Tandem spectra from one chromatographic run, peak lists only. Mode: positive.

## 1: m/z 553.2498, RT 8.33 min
157.060 9
158.928 14
209.049 10
212.095 8
216.009 10
227.203 7
232.132 9
262.011 9
279.153 9
283.117 9
318.176 10
408.188 8
414.877 8
420.189 9
422.239 10
465.363 7
465.853 8
489.310 8
504.102 8
513.254 8
551.359 23
553.256 100

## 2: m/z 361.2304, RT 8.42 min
66.059 9
71.913 8
93.066 7
111.078 8
143.106 7
151.077 14
157.047 8
165.162 10
179.103 23
179.174 7
193.159 9
205.122 16
219.214 7
230.905 8
235.129 33
239.191 7
263.233 8
264.248 7
309.285 8
347.265 9
359.141 10
361.233 100

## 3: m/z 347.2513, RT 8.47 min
111.115 1
179.095 1
230.824 1
251.113 1
251.236 1
278.270 2
285.225 1
309.195 1
327.284 1
328.201 1
339.983 1
344.334 1
344.412 1
344.803 1
345.110 1
345.238 2
347.256 100

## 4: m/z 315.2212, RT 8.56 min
155.068 7
178.930 8
219.211 7
235.132 9
241.076 6
265.258 6
280.158 6
287.888 7
313.151 8
313.207 28
313.239 8
315.224 100

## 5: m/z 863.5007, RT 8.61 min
301.088 15
313.272 15
314.244 12
315.101 25
369.152 19
391.271 21
444.207 15
497.311 34
498.315 21
506.383 12
569.328 46
623.379 17
624.389 16
653.391 20
657.382 14
665.386 51
666.380 31
785.506 12
817.474 21
829.491 16
861.557 14
863.510 100

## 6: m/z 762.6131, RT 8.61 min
162.114 8
163.115 8
176.994 8
197.020 8
215.179 7
236.149 18
237.168 9
240.156 10
265.142 7
268.960 7
313.280 7
424.909 8
456.373 10
474.380 47
475.151 7
475.385 20
506.379 8
524.396 22
525.398 9
671.524 9
758.569 7
762.620 100

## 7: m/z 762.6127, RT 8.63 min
145.100 6
195.000 10
236.152 24
237.149 14
255.086 5
288.924 6
299.939 7
322.946 6
342.187 5
456.367 9
457.370 9
474.378 48
475.385 12
500.417 6
506.376 8
524.393 22
657.446 6
672.518 7
759.394 8
759.596 9
760.579 6
762.623 100

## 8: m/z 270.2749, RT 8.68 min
95.084 80
121.099 71
137.129 92
158.151 73
173.153 100
184.889 94
213.166 86

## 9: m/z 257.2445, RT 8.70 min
101.059 5
103.075 19
104.078 4
107.090 6
109.104 6
117.091 7
123.116 6
129.089 5
145.121 5
149.139 5
153.132 5
163.150 6
167.146 7
173.156 5
177.163 6
181.157 5
187.172 11
202.186 4
215.129 5
226.152 4
247.246 5
257.248 100

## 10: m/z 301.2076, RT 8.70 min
97.105 5
104.076 7
137.134 6
140.110 6
178.053 6
213.073 6
216.202 7
240.245 6
245.157 7
257.189 5
257.247 35
258.254 49
259.260 10
275.250 6
276.260 5
277.255 5
281.252 6
290.190 6
299.192 6
301.211 100

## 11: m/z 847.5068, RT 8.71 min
184.075 11
201.038 8
295.193 12
313.201 11
315.104 13
329.113 8
373.109 8
373.207 9
497.306 34
569.326 22
569.365 11
624.396 8
625.356 19
665.387 9
666.398 10
705.411 15
719.432 9
801.477 24
802.478 16
829.510 18
845.511 18
847.514 100

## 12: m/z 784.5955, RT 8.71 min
261.163 5
319.263 6
349.181 5
369.302 12
391.280 12
441.301 14
446.291 5
455.274 5
544.237 5
598.393 5
647.428 7
675.346 7
697.537 100
698.540 29
699.532 9
710.566 30
711.566 12
712.568 8
721.393 8
725.533 6
781.527 6
784.604 83

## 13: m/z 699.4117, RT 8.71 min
109.106 5
199.141 5
216.919 5
217.160 5
220.936 8
283.265 9
313.123 5
418.107 6
445.295 16
446.291 6
450.868 5
507.329 43
508.332 14
509.340 8
569.284 6
587.299 21
587.364 5
588.301 12
696.395 7
697.402 6
697.445 5
699.418 100

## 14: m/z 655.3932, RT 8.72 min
139.080 7
217.045 6
237.150 6
279.130 6
401.272 8
415.178 6
415.222 6
446.308 6
463.303 100
464.300 13
465.310 10
527.293 10
543.271 44
544.270 13
545.342 7
637.397 8
639.336 6
639.396 7
651.805 6
652.275 7
653.404 10
655.397 74

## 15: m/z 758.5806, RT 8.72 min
155.058 13
164.103 13
199.074 14
236.151 34
237.157 16
349.341 15
382.331 14
415.273 14
444.338 14
456.360 18
474.379 72
475.384 18
485.322 15
506.383 26
524.397 29
671.525 100
671.592 15
672.529 36
673.527 17
700.525 19
756.518 17
756.563 16

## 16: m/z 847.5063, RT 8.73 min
184.072 49
185.081 23
301.092 31
313.202 32
315.101 25
331.097 25
331.220 38
373.111 30
497.308 74
498.307 47
551.434 38
569.333 51
570.336 42
625.356 78
626.360 38
665.384 40
666.397 35
705.413 24
738.449 28
801.472 100
829.510 26
845.506 63

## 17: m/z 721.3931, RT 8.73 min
163.105 3
203.106 4
241.027 5
253.053 3
281.092 4
303.163 4
325.128 5
327.890 3
388.127 3
441.251 4
442.264 3
502.227 3
585.879 4
609.342 7
635.283 5
653.411 3
677.368 5
692.495 4
716.219 7
718.482 4
719.398 4
721.401 100

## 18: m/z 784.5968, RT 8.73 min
125.002 7
134.125 6
161.096 6
187.008 6
277.181 14
301.209 12
313.272 20
314.278 9
319.261 6
391.281 16
420.340 11
441.308 7
442.298 12
589.436 8
697.538 100
698.538 24
699.543 16
710.571 31
711.570 11
720.091 6
721.422 9
784.605 82

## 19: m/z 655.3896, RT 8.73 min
217.104 6
310.161 6
315.151 6
376.269 6
401.278 10
420.250 6
434.335 6
463.185 8
463.305 46
463.504 6
464.306 16
472.292 6
482.231 6
525.267 10
527.290 8
543.269 48
544.280 31
545.265 12
635.391 8
653.278 9
653.422 8
655.393 100

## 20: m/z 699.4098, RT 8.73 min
173.095 9
179.031 11
199.147 9
227.140 10
243.101 9
271.128 10
314.173 8
341.205 8
401.269 12
413.229 11
430.201 9
445.293 21
446.297 8
455.316 9
498.901 11
507.330 72
569.282 18
587.291 46
587.937 14
588.293 14
697.406 12
699.417 100

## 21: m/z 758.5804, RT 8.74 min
145.074 10
204.980 10
236.144 18
237.152 10
313.275 10
387.242 11
409.222 11
415.280 17
431.193 11
456.366 32
457.369 26
474.382 74
475.376 22
506.372 12
524.391 39
671.518 57
672.526 46
673.534 16
684.547 26
755.440 11
756.577 11
758.589 100

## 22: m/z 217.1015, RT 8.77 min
203.143 7
203.981 5
215.086 11
215.111 5
215.152 6
217.104 100

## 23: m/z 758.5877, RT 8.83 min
158.967 23
162.113 17
167.017 19
184.088 15
200.128 15
236.154 50
244.917 17
380.325 19
381.320 16
391.274 16
456.365 21
467.129 20
474.376 100
475.373 23
488.870 16
502.441 16
524.394 62
525.408 19
557.878 17
589.463 16
671.528 16
674.394 16

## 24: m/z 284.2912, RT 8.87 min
95.082 3
111.081 4
111.123 3
127.109 3
129.089 3
149.134 3
150.039 3
153.126 3
154.029 4
163.138 3
169.029 3
177.157 3
189.047 3
195.173 3
236.932 3
254.121 3
265.255 4
266.180 3
282.197 3
282.275 3
284.294 100

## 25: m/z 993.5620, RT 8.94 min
129.057 10
158.961 12
226.952 15
243.943 10
363.080 10
477.144 9
535.167 10
555.309 13
581.412 11
659.364 15
661.294 11
731.378 14
825.458 13
865.494 14
866.503 16
873.482 11
917.517 9
947.533 31
948.523 19
949.545 21
989.597 11
993.571 100

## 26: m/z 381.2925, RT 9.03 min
109.100 6
158.963 6
162.138 9
175.114 8
236.179 6
245.116 7
275.045 6
281.172 6
282.260 5
332.214 5
333.994 5
336.187 6
339.199 7
343.101 6
347.253 13
355.193 7
365.310 6
378.344 7
379.193 9
379.243 5
379.301 6
381.296 100

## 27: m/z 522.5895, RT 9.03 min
107.971 7
138.997 8
149.087 9
200.968 11
267.116 7
269.139 9
284.029 8
300.204 9
314.212 8
344.241 9
350.282 10
388.272 7
453.157 7
483.223 7
500.289 8
505.233 8
520.602 7
522.596 100

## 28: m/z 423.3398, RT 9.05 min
127.069 7
137.134 7
150.136 9
152.027 6
177.121 6
188.147 5
189.038 7
216.923 7
217.928 6
226.954 7
229.031 5
238.146 7
263.236 6
295.201 6
304.919 6
340.106 6
358.226 5
414.233 8
420.281 8
421.237 7
421.325 15
423.341 100

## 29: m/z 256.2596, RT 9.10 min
98.094 7
109.104 5
112.111 5
123.114 5
145.122 5
149.134 5
177.029 7
192.182 7
238.251 10
256.263 100

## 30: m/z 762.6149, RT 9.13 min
109.102 8
144.103 7
200.128 10
226.951 13
236.150 22
238.039 6
290.255 6
307.176 7
456.365 9
474.379 51
475.382 20
506.384 8
524.392 21
525.399 10
526.410 6
570.861 6
750.544 7
758.602 6
759.584 6
760.461 9
760.607 7
762.623 100

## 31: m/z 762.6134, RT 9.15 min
144.004 6
162.109 7
164.016 5
220.933 6
226.949 5
236.147 11
237.150 9
265.957 6
342.291 6
394.260 6
456.361 13
474.376 40
475.379 18
507.385 15
524.392 13
525.393 11
526.419 6
613.028 6
759.468 6
759.613 6
760.219 6
762.623 100

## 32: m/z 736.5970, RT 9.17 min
113.057 11
162.115 11
184.075 28
226.954 17
236.150 32
325.067 13
375.262 12
381.312 10
430.915 17
431.188 10
456.366 15
469.920 11
474.378 46
475.375 17
484.471 12
497.395 11
576.417 12
670.172 11
692.467 15
723.410 10
734.584 13
736.602 100

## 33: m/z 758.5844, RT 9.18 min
116.071 16
165.088 12
216.937 13
226.951 16
236.148 70
335.275 13
336.932 11
380.315 20
419.307 11
442.297 11
452.365 11
456.368 22
474.376 100
496.370 11
524.392 24
574.484 16
671.515 14
740.602 11
755.445 16
755.511 12
755.574 13
756.472 20

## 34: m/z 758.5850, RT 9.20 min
121.025 24
177.111 21
184.899 21
236.145 81
242.035 22
288.933 21
399.115 22
453.267 22
456.360 27
474.132 21
474.376 100
475.385 27
506.385 29
523.995 22
524.394 37
524.469 36
525.395 40
577.436 22
671.520 50
672.532 21
756.967 23
758.583 49

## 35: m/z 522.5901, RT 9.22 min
132.091 9
184.886 11
195.001 9
226.131 12
233.964 12
261.895 10
270.313 11
296.293 9
305.260 9
308.890 10
357.353 9
381.697 13
385.239 10
402.211 9
453.899 11
459.291 9
479.320 11
481.370 11
483.320 11
498.474 12
519.300 10
522.596 100

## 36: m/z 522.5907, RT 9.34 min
174.160 6
225.186 8
265.969 8
270.271 9
270.316 10
288.940 8
317.924 10
323.154 7
331.225 13
377.289 7
435.240 7
443.277 7
453.328 8
480.354 6
484.357 7
485.300 7
489.408 8
495.312 7
519.307 8
519.840 9
520.586 12
522.597 100

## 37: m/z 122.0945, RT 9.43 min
48.981 6
57.949 4
103.956 4
105.959 4
106.064 13
107.073 31
108.072 6
114.978 4
120.083 5
122.096 100

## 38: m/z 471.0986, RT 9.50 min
116.053 11
128.139 4
166.200 4
172.117 33
174.111 9
218.082 4
265.959 5
268.028 4
276.857 4
286.035 7
331.156 4
353.081 4
386.193 4
395.159 5
404.253 4
414.258 4
414.355 5
468.257 4
468.787 4
469.299 7
469.385 7
471.104 100

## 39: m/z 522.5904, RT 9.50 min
109.101 6
156.044 6
253.880 7
257.096 7
270.326 9
320.857 7
331.221 10
337.148 11
393.091 7
396.203 7
410.931 7
411.173 9
411.209 7
413.104 6
424.253 10
464.260 7
473.829 9
519.176 7
519.358 8
520.321 9
520.571 7
522.595 100

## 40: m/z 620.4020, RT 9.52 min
144.074 35
159.089 44
188.096 44
189.129 33
199.096 38
207.134 33
285.298 32
352.910 37
394.213 40
425.390 34
430.247 41
438.785 32
553.366 48
557.385 34
583.435 40
609.424 40
609.921 41
613.309 38
616.922 44
617.390 42
617.940 100
618.446 73

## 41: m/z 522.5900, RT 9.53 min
130.984 10
133.063 7
151.080 11
177.119 9
213.914 7
249.913 7
250.102 7
269.088 7
270.313 8
297.116 7
299.344 8
318.165 11
321.065 8
331.223 17
337.247 8
411.188 7
437.160 8
442.369 7
485.304 8
504.326 7
520.344 7
522.596 100

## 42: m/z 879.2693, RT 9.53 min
162.014 5
172.115 27
223.139 4
226.950 8
257.744 4
268.026 4
270.022 9
286.033 8
338.271 4
341.242 4
367.935 5
397.242 5
424.344 4
439.369 5
471.044 4
471.107 100
472.107 25
473.104 55
474.106 17
475.100 23
478.206 4
566.888 4

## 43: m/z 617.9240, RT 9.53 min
133.083 93
146.097 91
166.085 82
208.212 75
226.951 91
257.103 100
285.177 79
303.129 100
314.167 75
378.303 95
427.301 79
455.363 91
469.300 86
483.281 79
489.249 75
575.120 84
609.905 79
613.146 98
613.358 84
614.833 79
615.347 82
615.566 80

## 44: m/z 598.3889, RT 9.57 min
153.095 34
187.068 30
210.115 31
226.955 56
289.164 31
325.991 27
355.217 28
425.410 29
460.922 27
461.281 34
462.265 32
465.222 33
511.304 32
524.757 34
528.292 28
531.824 36
587.902 31
590.779 31
595.380 49
595.918 49
596.386 100
596.431 52

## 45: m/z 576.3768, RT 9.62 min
144.083 7
165.096 6
299.133 6
299.363 5
313.295 6
341.344 6
362.926 5
377.211 5
380.166 6
415.291 7
432.727 6
442.860 6
507.295 6
565.388 9
573.333 5
573.424 10
573.911 10
574.217 5
574.331 5
574.401 21
574.851 5
576.383 100

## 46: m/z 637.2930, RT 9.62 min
186.089 11
220.935 9
226.955 13
251.157 9
283.266 21
362.924 17
392.200 9
422.245 11
430.904 10
459.219 9
486.220 9
498.905 11
508.275 13
509.294 12
545.260 13
559.263 41
560.271 43
561.268 11
587.260 28
620.294 12
635.462 11
637.299 100

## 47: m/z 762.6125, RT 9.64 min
158.968 5
163.110 5
184.072 5
200.129 5
226.954 10
236.148 20
337.049 5
456.368 9
457.380 8
462.397 5
474.378 36
474.501 5
475.382 14
489.883 5
502.408 5
506.390 12
524.393 21
525.390 11
738.347 5
760.523 7
760.595 9
762.621 100

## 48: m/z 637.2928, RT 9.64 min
158.962 17
226.949 18
362.925 14
430.920 15
448.328 10
464.218 9
473.239 11
474.238 10
487.820 9
503.242 12
531.284 13
559.268 58
560.274 28
561.270 10
566.888 10
567.314 9
587.269 13
591.253 9
591.379 13
619.289 20
620.290 12
637.301 100

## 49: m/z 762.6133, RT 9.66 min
195.001 7
236.150 17
237.151 8
265.969 4
325.143 5
352.902 4
362.921 4
419.263 4
424.930 4
456.371 11
457.376 8
459.859 4
474.380 34
475.385 14
492.897 4
496.369 7
506.394 7
524.391 14
758.437 5
759.621 6
760.605 5
762.624 100

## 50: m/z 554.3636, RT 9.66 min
131.066 7
166.088 8
173.077 6
177.114 7
188.107 6
200.137 6
226.953 8
252.873 6
280.125 8
286.065 6
363.179 6
371.231 6
385.363 7
425.246 10
481.255 8
543.367 8
551.353 21
551.629 7
551.878 7
552.356 22
552.632 6
554.371 100

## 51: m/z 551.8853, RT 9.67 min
133.081 24
136.117 28
154.865 30
177.109 25
205.071 24
207.100 29
254.139 48
265.157 24
270.045 24
281.930 24
336.761 23
347.974 30
371.222 24
395.190 26
402.279 31
417.265 23
417.733 27
539.970 26
543.380 29
546.650 23
549.879 24
551.893 100

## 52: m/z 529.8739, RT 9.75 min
136.110 34
158.968 45
242.921 36
245.113 49
254.140 46
276.169 47
279.090 34
283.181 36
298.163 68
301.230 36
319.185 38
380.787 36
393.210 36
463.333 36
465.213 44
487.252 35
521.362 43
521.871 36
521.997 48
527.297 41
527.406 56
529.870 100

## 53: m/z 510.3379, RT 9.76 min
127.150 10
166.093 17
188.107 9
225.088 7
249.992 8
262.843 7
296.297 8
299.175 7
372.883 7
373.168 12
376.207 10
380.271 7
389.175 7
440.136 7
447.258 8
447.393 8
474.397 7
489.166 8
492.552 7
507.332 17
508.159 12
508.579 100

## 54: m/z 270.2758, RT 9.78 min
109.099 5
135.000 7
170.188 4
178.167 5
184.070 5
195.104 4
221.860 6
252.267 9
253.196 4
253.268 4
270.279 100

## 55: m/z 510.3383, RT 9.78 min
133.088 9
144.078 12
158.965 9
221.146 11
232.130 12
242.283 11
242.924 9
253.107 11
254.283 9
256.293 9
261.123 9
283.141 10
402.307 11
438.176 9
444.879 10
453.297 9
499.357 17
499.854 11
507.323 16
507.798 11
508.326 17
508.581 100

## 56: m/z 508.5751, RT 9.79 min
119.082 11
133.086 15
144.074 17
200.103 11
226.146 12
253.284 13
315.166 12
329.182 14
362.216 13
373.219 15
381.122 12
423.192 14
423.459 14
428.725 13
437.238 23
441.300 13
442.800 11
471.095 15
499.357 14
505.334 14
506.318 11
508.581 100

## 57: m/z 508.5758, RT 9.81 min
95.062 9
112.956 11
169.089 9
210.115 12
232.978 9
254.140 9
256.302 10
284.327 9
295.321 9
320.296 11
350.834 10
369.899 12
380.283 11
380.784 9
421.217 11
437.226 19
442.146 9
463.262 9
471.110 16
499.359 10
506.316 9
508.581 100

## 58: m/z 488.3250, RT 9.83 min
188.102 8
264.999 9
319.134 7
352.898 8
358.275 7
378.166 9
384.825 7
396.218 9
406.167 7
410.474 7
455.324 7
477.828 7
477.878 8
481.269 7
485.325 11
485.386 11
485.792 22
486.356 16
486.430 7
486.531 10
486.782 7
488.331 100

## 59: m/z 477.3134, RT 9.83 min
107.078 8
167.068 6
177.108 10
188.095 8
195.100 9
226.960 6
262.101 8
287.149 7
307.077 10
307.175 8
333.238 7
424.359 7
437.346 9
440.277 7
446.290 9
474.127 7
474.326 6
475.102 7
475.267 8
475.296 14
475.330 16
477.318 100

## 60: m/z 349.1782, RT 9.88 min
162.133 9
218.176 7
227.216 9
341.809 10
347.094 7
347.135 9
347.183 8
347.255 15
347.291 7
349.183 100

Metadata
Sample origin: Cyanobacteria
MS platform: maXis
Preparation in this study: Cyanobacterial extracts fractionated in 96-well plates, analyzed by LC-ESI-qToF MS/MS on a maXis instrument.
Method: LC-ESI-qToF MS/MS, maXis
Data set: Cyanobacteria
